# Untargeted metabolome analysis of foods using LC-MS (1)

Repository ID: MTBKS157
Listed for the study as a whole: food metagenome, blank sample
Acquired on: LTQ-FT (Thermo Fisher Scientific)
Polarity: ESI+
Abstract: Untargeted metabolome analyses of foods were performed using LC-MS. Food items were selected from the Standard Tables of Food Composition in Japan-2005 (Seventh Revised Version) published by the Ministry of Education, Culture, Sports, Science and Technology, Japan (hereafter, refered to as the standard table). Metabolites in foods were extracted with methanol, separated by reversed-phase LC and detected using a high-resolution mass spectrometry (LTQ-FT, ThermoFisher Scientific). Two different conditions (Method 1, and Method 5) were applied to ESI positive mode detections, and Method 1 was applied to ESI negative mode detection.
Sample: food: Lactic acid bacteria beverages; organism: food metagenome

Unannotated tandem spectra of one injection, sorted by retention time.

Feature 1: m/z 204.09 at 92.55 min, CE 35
143.9875 999
167.9500 879
186.0469 442
126.0412 394
113.9190 383
138.0025 206
155.9102 185
95.9418 86
127.0133 63
150.0039 48
144.9150 40
96.8886 31
83.9379 31
162.1045 29
98.9375 19
174.1293 19
169.1899 10

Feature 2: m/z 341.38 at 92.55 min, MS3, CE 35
233.1313 999
251.2930 551
159.0416 467
323.2454 431
185.0714 286
312.8619 240
215.1081 195
134.9585 173
311.4607 162
243.2604 143
186.9096 138
173.2094 138
109.0995 105
189.1503 101
148.8590 94
165.2710 92
175.2757 92
259.4234 39

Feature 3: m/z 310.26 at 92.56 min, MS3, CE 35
292.1752 999
282.1937 685
268.2367 253
241.9250 168
157.2190 137
143.0378 125
184.1859 120
198.9520 109
111.8195 95
169.1419 93
155.3849 75
214.0883 74
144.3788 72
156.1958 67
286.4089 63
127.8511 58
300.3474 55
228.0830 49
173.2092 49
183.0303 48
248.1615 47
122.6393 43
239.3326 37
157.8756 37
140.9247 35
260.6680 32
224.2278 30
137.9429 30

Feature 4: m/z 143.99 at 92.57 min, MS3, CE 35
125.9309 999

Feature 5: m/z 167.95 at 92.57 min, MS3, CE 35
125.9819 999
109.9819 418
149.9675 271
137.8985 217
127.1152 161
107.8884 142
139.9962 114
98.9922 90
108.8129 67
122.4359 44
94.1124 44
80.8470 26

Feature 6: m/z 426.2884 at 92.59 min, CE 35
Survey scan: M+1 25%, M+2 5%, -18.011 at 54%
408.1609 999
390.7558 272
281.1448 180
395.1546 152
409.1686 151
354.4050 141
323.2764 137
339.3573 102
355.3323 80
221.2514 77
289.8315 73
328.3560 59
160.9486 48
383.4594 45
210.8590 42
145.0608 37
135.1305 32
357.3831 23
301.2578 21
236.9345 18
298.2113 18
329.3542 16
227.1786 14

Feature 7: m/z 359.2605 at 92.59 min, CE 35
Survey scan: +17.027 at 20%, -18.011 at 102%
341.3520 999
251.2349 281
247.2823 58
315.3003 49
187.1221 20
201.0993 16
342.2205 15
285.2382 12
303.2241 12
207.0460 11
183.2190 10
149.1205 10
177.2167 10

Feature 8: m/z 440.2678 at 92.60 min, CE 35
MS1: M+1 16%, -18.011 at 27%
422.1813 999
404.2414 164
339.3714 154
353.1561 145
405.0492 109
425.2652 90
381.3307 82
277.2241 82
409.0539 82
379.9157 78
350.4240 74
188.9969 72
217.1095 72
328.3493 67
245.2256 62
147.1513 60
297.2717 59
423.3573 55
141.0138 48
175.0509 44
135.0710 44
281.2784 44
383.8278 43
391.1671 40
383.1281 32
185.0365 30
373.3327 30
243.3075 30

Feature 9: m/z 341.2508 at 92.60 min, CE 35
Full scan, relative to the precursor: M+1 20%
325.4056 999
324.8037 160
307.1916 63
108.9898 47
312.1526 44
123.1188 40
168.8645 29
197.0652 25
175.0476 21
210.8906 21
301.3773 21
282.9930 19
157.0953 16
160.0293 16
194.1254 15
294.1414 13
315.1916 13
240.1138 12
273.1270 12
326.9702 12
166.9879 12
225.0632 11
144.1100 11
171.0199 10

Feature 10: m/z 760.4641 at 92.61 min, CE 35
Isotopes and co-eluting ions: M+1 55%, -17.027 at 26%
743.3815 999
742.6852 228
639.3250 77
251.1551 71
401.3084 57
690.4294 48
699.6767 41
637.3129 36
549.3023 33
264.8520 32
723.8585 28
682.4247 27
699.0263 27
543.3976 27
584.3271 23
725.0590 22
444.9828 19
339.1637 17
607.7410 16
268.8472 15
417.1819 14
668.4556 14
443.3583 13
601.2283 12
341.3169 11
355.2785 11
611.1968 11
419.0862 11

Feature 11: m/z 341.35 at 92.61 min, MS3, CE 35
251.1725 999
233.1685 899
323.3058 704
173.0304 607
247.3537 355
163.0388 285
107.1675 259
132.8772 258
187.0128 213
159.1207 185
231.2323 153
151.1829 146
120.8277 137
257.5029 135
123.2985 104
135.1223 100
108.9157 86
110.9721 73
314.2390 55
185.1941 53
313.0655 52
144.8701 52
169.0100 46
271.3738 43
203.2641 40
178.0472 40
193.3012 40
286.3274 39

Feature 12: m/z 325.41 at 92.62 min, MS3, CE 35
307.3160 999
247.3158 300
169.0505 161
171.0515 123
249.4510 115
185.1171 108
235.2792 100
289.5470 90
95.0413 66
143.0735 61
195.1115 61
164.6136 61
255.2358 56
209.1877 47
128.9741 43
156.8292 36
120.9910 34
199.1937 32
109.1997 27
155.1179 23
193.0340 20

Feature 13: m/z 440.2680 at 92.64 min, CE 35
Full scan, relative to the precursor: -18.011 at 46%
422.1954 999
405.1508 354
391.1408 325
281.2832 283
387.1607 268
353.2138 254
399.2075 227
377.2904 220
423.3897 193
369.3710 166
404.3647 165
389.2191 161
386.4329 152
345.2646 147
425.2016 142
169.0674 132
394.0138 122
277.2861 119
357.2794 107
285.2401 104
128.9418 104
188.8685 102
396.6790 102
295.0344 99
350.1834 98
303.0253 96
289.3372 94
161.0253 93

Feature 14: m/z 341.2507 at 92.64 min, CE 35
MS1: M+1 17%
325.2013 999
249.2260 38
273.2183 38
301.1625 31
288.6981 22
120.9346 21
175.2256 21
216.9853 19
109.0299 19
294.1442 19
282.8941 16
271.2386 16
151.0779 13
137.0461 12
287.1547 12
223.2423 12
189.0177 12
297.3598 10
118.0568 10

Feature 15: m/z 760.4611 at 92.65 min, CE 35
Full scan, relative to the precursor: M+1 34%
743.2984 999
639.4247 168
549.3304 67
353.0016 52
373.1639 50
693.8058 49
523.3259 38
504.9452 37
471.4777 37
253.2617 27
637.1133 23
719.4442 21
535.4783 20
611.5764 17
532.7687 17
357.1441 14
463.3558 14
635.4244 14
220.9722 13
315.1226 13
235.0862 13
670.6755 13
634.7306 12
698.8881 12
427.6763 12
590.5326 11
725.4444 11
604.6064 10

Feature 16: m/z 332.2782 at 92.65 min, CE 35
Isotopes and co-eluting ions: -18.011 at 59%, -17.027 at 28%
314.2922 999
279.3124 641
315.1689 468
236.2464 219
301.1483 188
289.1536 164
209.1583 161
272.2199 149
164.0979 143
133.0045 142
189.0134 125
241.2302 122
207.8237 120
149.9760 92
219.9719 91
261.1118 78
266.2160 66
227.0399 57
308.3228 53
220.9786 53
303.2701 52
268.1228 49
282.8801 49
275.0957 45
312.0833 34
238.2387 32
275.8023 30
161.0941 29

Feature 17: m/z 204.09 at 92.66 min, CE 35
143.9472 999
167.8837 962
186.0207 587
125.9171 503
114.0263 414
137.9302 220
156.0026 201
95.8905 100
162.0282 57
150.0025 53
126.9809 46
145.0335 39
83.9697 37
173.9527 37
176.1376 16
162.9789 16
109.0507 11

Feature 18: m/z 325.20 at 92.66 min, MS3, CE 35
307.2748 999
247.2573 351
169.0879 150
167.2240 124
249.2181 119
251.5458 115
123.0035 91
165.1928 79
197.0812 76
143.2629 74
116.8692 72
156.9084 64
185.0563 64
229.1632 62
103.8251 52
247.8692 48
235.9949 40
202.9465 39
102.9798 38
129.2123 38
148.9539 36
227.2076 34
210.9001 30
151.2613 30
206.9834 27
225.0000 25
94.9273 23
269.1872 23

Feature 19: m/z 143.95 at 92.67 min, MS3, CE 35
126.0360 999

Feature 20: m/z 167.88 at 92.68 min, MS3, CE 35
125.9479 999
110.0295 571
126.8009 400
150.0907 316
138.0427 225
108.9794 175
112.0826 134
79.9496 98
99.0557 71
107.9423 70
140.0425 56
100.0944 48

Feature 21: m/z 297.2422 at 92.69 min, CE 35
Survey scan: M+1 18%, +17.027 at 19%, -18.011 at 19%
279.1944 999
239.1987 78
261.0503 60
243.1707 43
197.1304 39
138.9183 33
153.0877 33
237.1453 18
166.9016 12
143.1242 10

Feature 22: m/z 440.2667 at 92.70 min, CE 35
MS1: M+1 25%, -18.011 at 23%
422.2074 999
405.1678 281
187.1559 238
409.2047 210
387.4597 167
393.9920 163
384.1668 158
404.3208 146
350.0063 138
299.7432 128
295.1261 126
131.0249 122
263.1247 116
423.1018 110
375.2990 109
351.2667 105
160.9910 94
215.2139 88
133.1016 87
267.9511 83
399.1105 82
174.9966 79
420.8683 77
346.1126 75
425.3024 73
146.9975 70
259.2011 67
245.1424 67

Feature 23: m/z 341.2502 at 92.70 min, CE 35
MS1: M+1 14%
325.2409 999
249.3057 46
301.1081 39
307.1945 36
302.1418 30
161.1921 29
174.9857 27
259.2513 22
123.1332 21
312.2523 20
297.3290 20
119.0397 19
228.7800 18
121.0569 17
227.1400 15
109.0100 15
179.0228 13
295.8242 12
245.0942 11
171.0181 10

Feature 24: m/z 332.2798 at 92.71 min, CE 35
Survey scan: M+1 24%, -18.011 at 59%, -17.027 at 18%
314.8632 999
279.3186 913
301.2212 395
297.0085 381
313.6769 332
255.1041 314
261.1053 260
304.0406 237
282.9378 228
237.2965 180
295.9963 179
288.9027 172
120.8872 149
135.0605 128
238.2706 128
236.2599 127
225.1704 123
276.3319 112
315.6562 98
137.0471 87
182.8397 85
158.8959 82
277.8864 76
151.1083 71
291.2045 57
132.0121 47
221.0377 32
122.8632 29

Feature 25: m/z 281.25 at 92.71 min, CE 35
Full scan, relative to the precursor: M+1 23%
263.1867 999
245.2136 963
239.2123 406
182.9535 155
223.2782 112
250.0376 77
134.9731 49
139.0470 48
132.9905 48
175.1745 43
205.0883 42
181.1974 42
149.1218 39
109.0227 38
119.1321 37
151.0583 37
169.0561 35
153.1609 33
202.9041 32
126.9107 30
95.0226 29
164.9010 28
187.1760 26
179.0092 25
197.0298 24
210.9997 24
106.8880 23
272.0433 23

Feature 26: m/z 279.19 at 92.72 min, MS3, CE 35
261.3256 999
221.1470 962
203.2143 389
237.1252 350
169.0674 321
182.9527 305
136.9933 196
243.1989 185
173.1064 135
161.0880 122
155.0008 118
144.8714 104
94.9674 100
251.4160 96
209.1903 90
219.0615 87
109.1073 82
217.0540 70
237.7322 68
148.9930 68
175.1703 62
84.8235 57
104.8080 53
167.3783 52
123.0710 52
119.0429 51
163.0313 50
112.8043 49

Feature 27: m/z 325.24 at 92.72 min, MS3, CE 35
307.2935 999
168.8483 215
249.3177 190
149.0044 188
247.3551 159
171.2096 157
135.2554 122
180.3131 111
255.0415 105
191.0982 101
248.4051 98
265.1398 84
211.3733 80
288.9190 70
147.2138 58
263.1857 56
237.1034 52
199.2176 52
228.6585 47
97.0492 44
253.0754 43
130.8018 43
154.9969 42
138.8124 37
243.3058 36
222.9883 33
133.3202 32
180.9684 31

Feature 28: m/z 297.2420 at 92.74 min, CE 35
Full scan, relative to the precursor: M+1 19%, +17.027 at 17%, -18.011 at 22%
279.1481 999
239.1966 100
197.0724 41
242.9833 35
261.1285 35
237.2938 32
153.0273 32
221.2010 27
138.9993 23
233.1610 15
203.2386 14
195.1250 14
182.7884 13
211.1444 11
241.1305 11

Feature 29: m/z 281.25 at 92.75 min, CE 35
245.3054 999
263.1265 969
239.2776 746
272.1489 119
223.0149 110
183.1537 96
94.9147 84
205.2462 58
195.0739 56
237.0081 48
203.1671 48
212.9873 46
153.1841 46
97.0120 45
124.9377 40
179.0896 26
233.1376 23
132.9361 22
111.0002 18
240.0753 18
147.1896 17
127.0296 16
150.9694 15
191.0641 15
263.7632 14
175.1684 12

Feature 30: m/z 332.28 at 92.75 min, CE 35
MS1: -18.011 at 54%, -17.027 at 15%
314.0276 999
315.0753 812
297.2947 729
279.2559 622
316.0692 225
149.1191 182
221.1588 170
236.0739 146
285.2496 135
216.8918 119
237.2373 110
277.2943 98
248.2456 86
291.2893 83
300.9036 73
223.2346 69
196.1298 56
101.0294 44
251.0834 43
226.1395 41
243.2639 36
124.9984 30
186.1320 29
311.8576 24
167.0412 21
213.1999 21

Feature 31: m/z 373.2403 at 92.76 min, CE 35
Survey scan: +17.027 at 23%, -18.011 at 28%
355.2199 999
281.2557 249
259.2323 124
265.1241 115
279.0001 96
331.2183 82
299.3270 78
353.4128 76
337.1502 63
357.3290 60
155.1695 54
342.0388 46
355.8729 43
171.0879 42
311.2921 42
338.3564 41
255.9915 35
260.3177 30
271.1682 28
133.1204 25
183.1198 22
231.0457 22
213.1436 20
112.9171 20
166.9411 18
172.9952 18
169.0451 15
149.0789 13

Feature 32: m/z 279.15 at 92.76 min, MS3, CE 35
221.2202 999
203.2511 816
261.2868 773
243.2711 581
237.1153 415
169.0226 359
120.9749 230
109.0737 213
150.9977 144
161.1004 144
122.9019 140
195.1629 134
187.1573 127
196.9720 114
181.1208 105
147.0750 99
182.9491 90
116.9738 70
133.0450 67
155.2569 65
219.1404 61
87.1501 54
119.0666 54
137.9731 54
235.2710 50
217.2742 50
96.6894 47
233.1065 46

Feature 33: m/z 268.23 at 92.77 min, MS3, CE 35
212.0485 999
252.1284 91

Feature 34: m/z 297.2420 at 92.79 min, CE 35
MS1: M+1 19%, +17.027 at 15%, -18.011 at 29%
279.2459 999
239.1307 102
261.2010 69
237.1461 35
197.0735 30
221.2416 29
243.0310 24
251.0275 19
225.1251 18
139.0361 18
255.2992 17
203.1081 17
152.9544 16
209.2112 15
207.0046 10

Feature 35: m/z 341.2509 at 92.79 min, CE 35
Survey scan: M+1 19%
323.2939 999
172.9888 55
305.2641 55
247.2956 45
143.0900 37
210.9190 31
299.1426 28
313.2190 28
169.0738 26
300.2215 25
120.8888 21
245.2250 19
187.0866 18
253.2339 15
159.0412 15
135.0556 14
286.9730 13
231.1165 13
193.0890 12
149.1043 11
183.0838 11

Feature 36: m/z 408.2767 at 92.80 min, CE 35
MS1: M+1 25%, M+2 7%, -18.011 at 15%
390.2764 999
390.9255 959
349.1688 826
367.0221 681
343.3951 595
240.2633 518
268.2790 416
259.2023 405
136.9460 381
144.9935 366
151.1702 366
233.1843 365
377.2721 319
341.3235 264
213.2369 242
131.0681 238
225.1816 232
325.2067 212
313.2618 206
361.3060 193
209.2622 189
358.1842 184
338.1673 154
135.0014 154
318.8821 134
389.6732 131
242.9584 130
287.1748 107

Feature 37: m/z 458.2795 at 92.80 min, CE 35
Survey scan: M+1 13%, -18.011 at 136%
440.0457 999
441.2801 633
427.2725 420
409.2290 226
412.1089 156
429.1006 138
365.2698 132
343.1981 103
413.2737 93
414.8752 80
416.0406 77
152.8558 71
437.0563 68
199.1512 63
371.3100 63
175.8492 61
347.0115 58
349.0587 57
416.9569 57
373.4129 56
197.0060 52
408.3130 48
388.0885 47
384.0106 45
180.9818 44
166.8840 44
306.0926 42
253.0380 42

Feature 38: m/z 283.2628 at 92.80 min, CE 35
265.2036 999
247.3076 439
165.1478 129
94.9428 107
224.9371 106
239.2586 65
149.1403 60
237.0090 55
115.0427 55
177.0511 51
169.0837 49
151.0445 43
108.9610 40
199.2554 36
191.2006 32
153.1378 31
241.2937 30
205.1173 27
120.9826 22
141.1365 21
101.0078 12
197.1366 12
229.1681 11
133.0054 10

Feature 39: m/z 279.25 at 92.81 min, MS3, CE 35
261.2550 999
183.0949 645
221.1249 642
237.2892 490
203.2749 367
243.2862 367
233.3123 290
169.0825 269
155.2421 227
177.1520 212
223.1412 145
175.3900 133
97.0304 121
110.9569 115
136.9203 101
219.4082 96
171.3546 90
94.8386 76
108.8742 62
117.1594 53
130.9684 51
120.8856 50
165.4269 45
193.2611 38
197.1390 38
122.5992 33
189.3076 32
251.0525 32

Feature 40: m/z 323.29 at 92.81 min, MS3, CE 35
305.2936 999
247.2179 276
183.0520 247
168.9059 221
277.2723 203
154.8981 198
197.1358 192
295.4229 164
267.2919 110
205.3754 99
219.2509 99
135.1931 93
152.2322 85
153.2114 79
251.3616 72
216.1427 60
126.9435 58
171.0302 57
151.2262 52
161.0871 43
287.5612 42
244.8964 36
303.6476 32
253.0861 31
109.0773 31
215.0432 31
177.0696 28
141.0111 23

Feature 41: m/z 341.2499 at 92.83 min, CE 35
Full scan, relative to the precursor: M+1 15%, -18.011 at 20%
323.2788 999
305.2549 64
173.0629 62
211.1024 43
142.9536 39
299.2766 29
158.9523 28
186.9447 22
169.0303 20
265.2668 18
295.2189 17
247.1718 16
135.1754 15
277.3080 15
223.1127 14
146.9472 14
287.1288 13
255.0093 13
161.0410 12
165.1147 11
194.8581 11
241.2422 11
182.9980 10
157.0546 10

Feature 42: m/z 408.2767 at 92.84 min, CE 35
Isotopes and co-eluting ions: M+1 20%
390.3795 999
367.2592 328
341.2270 315
325.1279 220
391.1450 188
265.0490 177
389.4620 163
285.0279 138
373.2365 134
371.4325 118
323.1909 115
263.1175 107
212.1553 105
362.1091 94
273.2143 85
293.1542 77
356.3157 60
227.0988 58
225.0701 56
181.0198 50
343.2945 45
116.9075 42
359.1700 32
357.3059 32
294.8451 29
211.1582 27
132.9184 27
331.3801 27

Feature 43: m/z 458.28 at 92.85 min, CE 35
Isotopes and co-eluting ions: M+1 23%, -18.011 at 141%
440.2225 999
441.0417 349
411.6897 314
423.4568 283
409.1753 283
269.3069 265
415.2453 196
161.1510 161
186.8876 158
395.2887 102
416.0126 100
246.2959 91
422.1838 89
204.9892 87
237.2796 73
389.0224 67
405.4998 67
398.4355 65
396.4468 63
391.3570 57
338.8053 49
386.9417 49
426.2411 49
299.1580 49
272.1800 48
404.8989 47
427.0339 44
243.3015 43

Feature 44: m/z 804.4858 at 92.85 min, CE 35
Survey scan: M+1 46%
787.5291 999
786.7772 324
357.2384 103
373.1522 75
592.9781 75
652.1454 59
617.2737 58
683.5355 58
401.2679 56
339.0946 55
655.2342 53
311.3265 51
699.1226 49
447.2231 45
742.2595 43
750.0869 40
299.0632 37
757.9022 37
353.0924 34
403.1785 30
459.2653 29
397.3214 25
753.2018 22
463.4291 21
743.3033 18
328.7579 18
611.1238 15

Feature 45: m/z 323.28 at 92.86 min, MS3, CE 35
305.1837 999
169.1296 434
277.2593 293
183.1185 290
247.3064 275
205.0826 167
287.3156 149
245.4001 136
197.1118 129
150.9573 128
257.3368 124
295.0402 120
251.3687 113
104.9008 104
157.0326 103
293.3986 102
131.1331 87
135.0602 84
281.0687 79
225.0179 68
229.0913 66
155.1478 59
193.2127 55
239.1158 54
177.0298 50
145.0359 47
165.9204 44
198.8303 42

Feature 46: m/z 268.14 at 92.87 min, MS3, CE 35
212.0778 999
252.1970 39

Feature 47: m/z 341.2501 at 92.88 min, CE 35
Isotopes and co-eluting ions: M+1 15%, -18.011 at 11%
323.2728 999
247.1763 59
158.9613 47
305.2817 40
211.0567 37
172.9214 37
295.2532 33
143.0794 30
168.9930 28
120.9042 21
204.9007 20
149.0941 19
263.0925 19
137.1565 19
187.1430 12
281.2393 11
166.9097 11
116.8683 11
223.1769 11
287.3438 11

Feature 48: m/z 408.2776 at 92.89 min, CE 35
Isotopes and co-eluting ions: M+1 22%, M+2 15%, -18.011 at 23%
390.0244 999
391.2086 773
359.1255 566
323.2975 300
183.0001 288
318.8302 262
373.1336 260
325.0735 219
361.3748 183
189.0773 177
235.0944 152
367.0932 147
246.0278 136
265.3053 135
361.9950 126
243.2082 125
335.1462 123
337.4017 120
173.1663 111
148.8858 111
343.0405 102
341.3072 97
349.1928 96
267.0284 91
136.0733 89
388.4444 75
168.9658 74
306.1741 71

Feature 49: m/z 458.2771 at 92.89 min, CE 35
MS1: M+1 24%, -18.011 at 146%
440.3489 999
391.1847 292
192.9095 207
441.3936 186
411.2777 184
439.4369 180
346.0878 177
164.8515 158
384.9423 151
422.1747 124
158.8584 113
421.2812 112
409.2110 101
131.1224 78
227.9320 74
325.3807 70
309.3282 67
209.1967 62
150.0840 59
393.7570 59
231.0140 57
403.9853 56
341.7939 56
407.8985 55
358.0883 48
351.3369 45
406.2197 37
269.1898 35

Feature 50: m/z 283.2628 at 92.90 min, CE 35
265.1267 999
247.2569 416
149.0407 100
224.8149 93
164.9763 82
135.0881 74
121.0508 68
239.1231 50
96.9676 48
244.1670 44
108.9672 38
110.9215 37
151.0823 36
163.1216 33
241.2701 33
237.2869 30
100.9309 30
195.1763 28
235.2667 27
181.1974 27
204.9006 26
155.1996 26
203.1353 23
123.0435 22
94.9945 22
183.1185 20
199.1080 19
126.9380 19

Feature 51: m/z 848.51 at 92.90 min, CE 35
831.3570 999
839.3488 134
788.2050 128
727.5844 109
702.2916 86
373.0291 64
564.3785 61
784.4764 60
638.8896 54
689.7354 53
489.2867 53
311.1803 42
440.7885 42
353.1214 36
821.8391 34
787.0990 23
781.4739 21
776.0960 17
446.7469 12
792.3902 12
